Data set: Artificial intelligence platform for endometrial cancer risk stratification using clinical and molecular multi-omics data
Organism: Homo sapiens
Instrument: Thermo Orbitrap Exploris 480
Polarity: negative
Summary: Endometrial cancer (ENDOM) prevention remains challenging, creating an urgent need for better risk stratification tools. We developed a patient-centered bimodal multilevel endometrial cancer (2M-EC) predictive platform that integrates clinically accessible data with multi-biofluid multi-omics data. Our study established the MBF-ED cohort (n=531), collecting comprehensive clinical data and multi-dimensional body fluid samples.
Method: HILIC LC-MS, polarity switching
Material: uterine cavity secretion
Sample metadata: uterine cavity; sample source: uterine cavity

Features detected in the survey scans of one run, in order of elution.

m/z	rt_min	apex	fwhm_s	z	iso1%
295.013	5.63	1.1e6	7	1	12
211.072	5.63	7.8e5	4	-	-
391.001	5.63	5.2e5	11	-	-
135.039	5.63	4.7e5	8	-	-
159.041	5.63	4.5e5	7	-	-
253.057	5.63	3.8e5	17	-	-
310.097	5.63	3.6e5	6	-	-
141.017	5.64	2.5e6	7	-	-
515.103	5.64	2.1e6	6	1	21
208.029	5.64	4.5e5	5	-	-
293.049	5.65	5.3e6	5	1	10
135.024	5.65	1.1e6	9	-	-
282.027	5.65	1.0e6	8	1	9
135.024	5.65	8.4e5	5	-	-
337.075	5.65	6.9e5	5	-	-
955.910	5.65	5.2e5	7	1	26
375.114	5.65	4.1e5	11	-	-
200.950	5.65	4.0e5	11	-	-
220.008	5.66	7.0e5	5	-	-
241.012	5.67	2.9e6	5	1	6
172.025	5.67	2.4e6	7	1	7
335.979	5.67	1.1e6	13	-	-
193.986	5.68	4.5e6	5	1	5
128.035	5.68	3.2e6	7	1	6
136.965	5.68	2.2e6	5	-	-
113.024	5.68	1.1e6	10	-	-
78.959	5.68	6.4e5	6	-	-
234.955	5.68	5.4e5	13	-	-
267.110	5.68	4.8e5	5	-	-
103.040	5.69	1.5e6	4	-	-
411.038	5.69	7.3e5	7	-	-
245.043	5.69	5.6e5	5	-	-
172.955	5.69	5.5e5	13	-	-
268.094	5.69	4.7e5	5	-	-
422.060	5.69	3.7e5	6	-	-
126.905	5.71	5.0e6	3	-	-
359.125	5.71	4.7e6	5	1	19
136.892	5.71	2.2e6	3	-	-
135.895	5.71	7.6e5	3	-	-
103.004	5.71	7.4e5	13	-	-
